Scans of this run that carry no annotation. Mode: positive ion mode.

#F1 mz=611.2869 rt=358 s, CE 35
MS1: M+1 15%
strong (>30%): 449.2758 398.2852 448.2293 397.2728
medium (5-30%): 578.2353 450.2557 399.2526 195.0918 437.1940 366.2415 369.2188 579.3832 436.2933 196.1516 236.1389 365.2564 368.2542
weak (<5%): 593.3060 237.2437 367.3408 438.1916 435.2422 370.3306 592.3721 414.2764

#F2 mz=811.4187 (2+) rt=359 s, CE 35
strong (>30%): 736.5854 680.0945
medium (5-30%): 788.1050 737.4992 1164.5623 666.1519 1165.5800 681.1057 793.5026 722.3430 1065.5042 1221.5281 723.1082 1222.6470
weak (<5%): 802.0012 789.0324 1066.5759 994.5093 1166.6001 308.2837 666.9333 792.7693 728.0980 794.7572 995.5312 671.4449

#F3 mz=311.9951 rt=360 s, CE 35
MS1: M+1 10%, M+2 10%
strong (>30%): 284.0324 246.0662 269.9101 248.0068
medium (5-30%): 203.9798 247.0457 205.8759 283.2985 211.0921 177.0019 249.0967
weak (<5%): 210.1463 242.0560 178.9866 209.1033 268.8105 182.1411

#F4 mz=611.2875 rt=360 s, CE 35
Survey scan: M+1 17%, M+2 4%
strong (>30%): 449.1910 398.2214 448.1413 397.2756
medium (5-30%): 578.2090 450.2347 399.2889 195.1836 437.1486 366.2033 436.1937 579.3052 369.1771 196.1951 237.2051 368.2642 365.2471 593.3699 236.1428
weak (<5%): 592.2244 438.1611 367.3309 337.1499 380.2921 435.2953

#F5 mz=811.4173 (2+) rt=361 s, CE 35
strong (>30%): 736.5659 680.0652
medium (5-30%): 737.5325 1164.5573 787.8425 666.1422 788.6077 1165.5214 723.0367 793.2050 722.2830 680.9244 1221.5603 1065.5189 794.0452 994.6216 1066.5389 727.8547 1222.6061
weak (<5%): 1166.5691 801.7901 995.6852 308.2108 538.3099 667.0740

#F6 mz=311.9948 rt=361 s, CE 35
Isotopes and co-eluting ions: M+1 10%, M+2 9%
strong (>30%): 283.9393 246.0553 269.9963
medium (5-30%): 248.0967 203.9839 247.0788 205.9334 211.1596 177.0644
weak (<5%): 210.1691 208.2086 209.1976 226.9371 241.9393 249.1291 182.0901

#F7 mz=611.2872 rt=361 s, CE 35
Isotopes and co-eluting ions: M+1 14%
strong (>30%): 449.2719 398.2872 448.2742 397.2671 578.2268
medium (5-30%): 450.2671 399.3159 195.0945 437.2272 366.3222 579.2323 436.3756 369.2784 196.0722 368.1688
weak (<5%): 593.2631 367.2714 236.0970 237.2561 224.2168 174.1633 435.2833 338.3064 438.3221 197.1408 349.3101 337.2474

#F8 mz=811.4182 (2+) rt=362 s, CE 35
strong (>30%): 736.4391 737.1699 680.1234 788.1113
medium (5-30%): 1164.5100 1165.5107 723.1273 681.0948 793.2415 1065.4854 801.7579 666.5067 722.3467 1221.5862 789.0082 665.8038 794.0745 1222.6024 994.4482 727.6938 1066.5083
weak (<5%): 1166.5763 308.1631 728.5916 995.4792 456.2104 538.4250 671.2604

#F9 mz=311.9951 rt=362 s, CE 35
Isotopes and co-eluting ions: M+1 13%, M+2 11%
strong (>30%): 284.0138 246.0171 269.9547 248.0432
medium (5-30%): 247.0607 283.0291 204.0090 269.1382 206.0422 211.1746 245.0203 177.0069 210.1213
weak (<5%): 249.1055 209.2166 282.1902 242.0767 205.0163 203.1384 182.1113 226.9503 179.0986

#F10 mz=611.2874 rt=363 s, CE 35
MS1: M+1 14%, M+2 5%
strong (>30%): 449.1925 398.2426 448.1965 397.2789
medium (5-30%): 578.2745 450.1802 399.2125 437.2122 366.2358 195.0906 579.2161 369.2386 593.3460 196.1178 436.2402 365.2840 236.1786 367.3582
weak (<5%): 368.1932 237.2614 337.3035 438.2665 174.1187 592.3222 435.2900 224.0806 405.2955

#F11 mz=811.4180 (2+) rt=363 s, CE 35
strong (>30%): 736.5955 680.0683
medium (5-30%): 737.4886 788.0828 1164.5629 666.0187 680.9938 1165.5569 793.2898 722.9832 1065.5171 1221.5245 722.3449
weak (<5%): 802.0762 1222.5477 994.5041 788.9547 308.1414 1066.5099 666.9079 1166.5674 727.6002 801.3832 728.4452 794.2570 456.1136 439.2410

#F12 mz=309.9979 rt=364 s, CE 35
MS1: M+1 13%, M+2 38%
strong (>30%): 281.9789 246.0706 267.9990
medium (5-30%): 244.0609 204.0357 201.9690 247.1488 209.2027 245.2320 176.9416 208.0998
weak (<5%): 211.1786 175.0840 240.0182 224.9699 180.0762 210.1512

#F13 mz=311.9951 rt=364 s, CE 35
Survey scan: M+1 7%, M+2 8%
strong (>30%): 284.0514 246.0854 269.9847 248.0511
medium (5-30%): 204.0186 247.0673 283.1416 206.0871 210.0999 211.1237 177.0456 245.1577 249.0588 269.0351
weak (<5%): 209.0038 205.0403 178.9503 226.9725 282.0544 242.0100 208.1022

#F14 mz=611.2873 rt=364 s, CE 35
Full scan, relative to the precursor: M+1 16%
strong (>30%): 449.2320 398.3162 397.3430 448.2392
medium (5-30%): 399.3013 450.3036 578.3307 437.2802 579.3995 195.0058 366.2468 369.3342 367.4148 236.2601 436.3246 593.3838 365.1931
weak (<5%): 196.0915 237.1671 224.1212 592.6047 438.2015 370.2712 380.0358 435.1741 338.2460

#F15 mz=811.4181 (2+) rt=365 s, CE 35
strong (>30%): 736.2929 736.9916 680.0775
medium (5-30%): 788.1802 1164.5134 722.6383 665.7404 1165.5366 1065.4847 666.5090 681.0017 1221.6317 794.0706 793.1362 727.6959 789.1594 1222.6023 994.4529 1166.5311 737.9645 801.6901 1066.4142
weak (<5%): 308.3307 728.3392 995.4957 456.2838 555.2372 439.2275

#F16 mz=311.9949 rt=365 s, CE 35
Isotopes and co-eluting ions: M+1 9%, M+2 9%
strong (>30%): 284.0482 246.0331 269.8937 248.0190
medium (5-30%): 203.9882 205.9418 247.0643 211.1523
weak (<5%): 249.0173 210.0934 283.0565 177.0079 209.0710 241.8909 208.2401

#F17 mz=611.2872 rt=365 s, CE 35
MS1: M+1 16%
strong (>30%): 449.2650 398.2756 448.2217 397.2546 578.2935
medium (5-30%): 450.2535 399.3019 437.1768 366.2115 195.0923 579.3462 369.1959 436.1885 365.1588 236.1848 196.1353
weak (<5%): 368.2473 237.2150 367.2396 174.1347 592.2503 435.2077 593.1553 434.1673 224.1196 337.3731 561.1636

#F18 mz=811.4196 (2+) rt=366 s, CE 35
strong (>30%): 736.5911
medium (5-30%): 680.5335 679.8091 788.1345 737.4918 1164.5762 666.0739 722.6575 1165.5652 793.2151 1221.5823 801.7294 1065.5077
weak (<5%): 727.6882 1222.5686 789.0375 1166.6018 794.1382 1066.5021 994.5056 666.9488 308.2532 723.5335 995.4929 728.4822

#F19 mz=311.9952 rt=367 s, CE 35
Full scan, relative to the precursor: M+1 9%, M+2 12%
strong (>30%): 284.1071 246.0458 269.8508 248.0415
medium (5-30%): 204.0671 247.0145 283.2625 206.0732 211.0900 210.0811 176.9254
weak (<5%): 249.1421 245.2375 209.0826 241.9984 179.0403 226.8650

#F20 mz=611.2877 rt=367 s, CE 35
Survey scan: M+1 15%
strong (>30%): 449.1808 398.2325 448.1812 397.2363
medium (5-30%): 578.2714 450.2515 399.3134 437.2048 366.1667 436.2584 369.2145 368.2509 579.2842 593.2944 365.2417
weak (<5%): 196.1896 236.1641 435.3503 237.1909 224.2534 592.2855 370.2932 174.1029 438.2127 561.1891 367.1893

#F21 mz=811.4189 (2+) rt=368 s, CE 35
strong (>30%): 736.6099 680.0896
medium (5-30%): 788.1354 737.5938 1164.5573 1165.5420 723.2513 722.4160 681.0412 666.4471 801.7460 793.1979 1066.5541 794.0767 665.8088
weak (<5%): 789.0399 1065.6118 994.5496 1221.6562 308.2269 995.5884 727.5923 1166.5220 1222.6315 780.5081

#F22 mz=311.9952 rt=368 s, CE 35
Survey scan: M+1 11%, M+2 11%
strong (>30%): 284.0156 246.0231 269.9175
medium (5-30%): 248.0803 203.9367 247.0889 283.0070 205.9845 211.1150
weak (<5%): 210.1073 177.0037 249.1115 269.0792 209.1434 178.9655 242.0134 182.0856

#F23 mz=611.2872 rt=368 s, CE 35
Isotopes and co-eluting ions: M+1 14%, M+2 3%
strong (>30%): 449.1988 398.2303 448.1469 397.2344
medium (5-30%): 578.2692 450.2795 399.2966 195.1119 437.1064 366.2236 579.3038 369.2358 436.1814 365.2702 196.1891
weak (<5%): 368.1555 236.1293 593.2820 367.3521 237.2505 438.2338 224.1987 592.3499 594.3102 174.1704 370.3094 435.1891

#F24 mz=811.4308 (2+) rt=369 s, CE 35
strong (>30%): 736.5911 679.9211
medium (5-30%): 680.6861 737.5278 788.1481 1164.5518 722.6242 1165.5284 665.8477 666.5851 1065.4688 793.2491 801.7018 789.0709 1221.5994
weak (<5%): 727.7906 1222.6023 1066.4945 994.5031 794.1329 1166.5852 723.5021 308.2724 1223.6301 626.3757 456.1988 538.2983

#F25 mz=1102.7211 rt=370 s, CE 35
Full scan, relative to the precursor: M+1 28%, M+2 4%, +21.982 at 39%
strong (>30%): 666.2692 665.2115 1084.6379
medium (5-30%): 648.3088 486.3531 1044.5844 647.3560 485.3888 892.4584 1043.8397 971.6069 893.4103 608.4269 487.2242 860.4744 891.4407 746.4130 339.2109 1074.2739 340.2233
weak (<5%): 745.5287 357.1922 835.0494 504.2200 779.4675 537.2219 617.1476 391.3102

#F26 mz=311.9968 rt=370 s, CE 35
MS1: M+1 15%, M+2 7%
strong (>30%): 284.0119 246.1082 269.9010
medium (5-30%): 248.1198 204.0390 206.0305 210.0787 249.0538 293.1118 247.1995 177.0477
weak (<5%): 211.2149 208.2182 218.1868 241.8581

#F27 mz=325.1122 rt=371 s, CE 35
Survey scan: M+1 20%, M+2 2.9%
strong (>30%): 288.8508
medium (5-30%): 271.0146 163.0059 258.9163 253.0080 145.0478 307.0753 127.1491 268.2172
weak (<5%): 258.2101 247.0351 217.1069 222.9602

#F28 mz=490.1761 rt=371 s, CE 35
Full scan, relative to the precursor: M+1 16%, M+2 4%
strong (>30%): 148.0707
weak (<5%): 310.1277 471.5769 472.1949

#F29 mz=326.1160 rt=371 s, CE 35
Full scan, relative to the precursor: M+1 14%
strong (>30%): 269.2459 290.0705 282.1842 270.1778
medium (5-30%): 235.9646 271.9756 268.2544 253.8694 127.0291 316.8210 307.9473 259.8626 244.7273 248.1703 144.9603 298.2933 163.0178
weak (<5%): 217.0707 226.8352 163.9234 223.1548 308.9678 224.0089 146.0075 258.9356 242.1299 296.2699 283.9715

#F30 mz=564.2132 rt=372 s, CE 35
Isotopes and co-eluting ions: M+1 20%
strong (>30%): 254.9175
medium (5-30%): 416.8972 416.2413 163.0401 324.8560
weak (<5%): 545.7258 237.1823

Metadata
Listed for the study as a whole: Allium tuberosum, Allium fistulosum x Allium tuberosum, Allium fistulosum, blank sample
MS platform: LTQ-FT (Thermo Fisher Scientific)
Sample: cultivar: Nissatonegi; tissue: leaf; organism: Allium fistulosum
Study: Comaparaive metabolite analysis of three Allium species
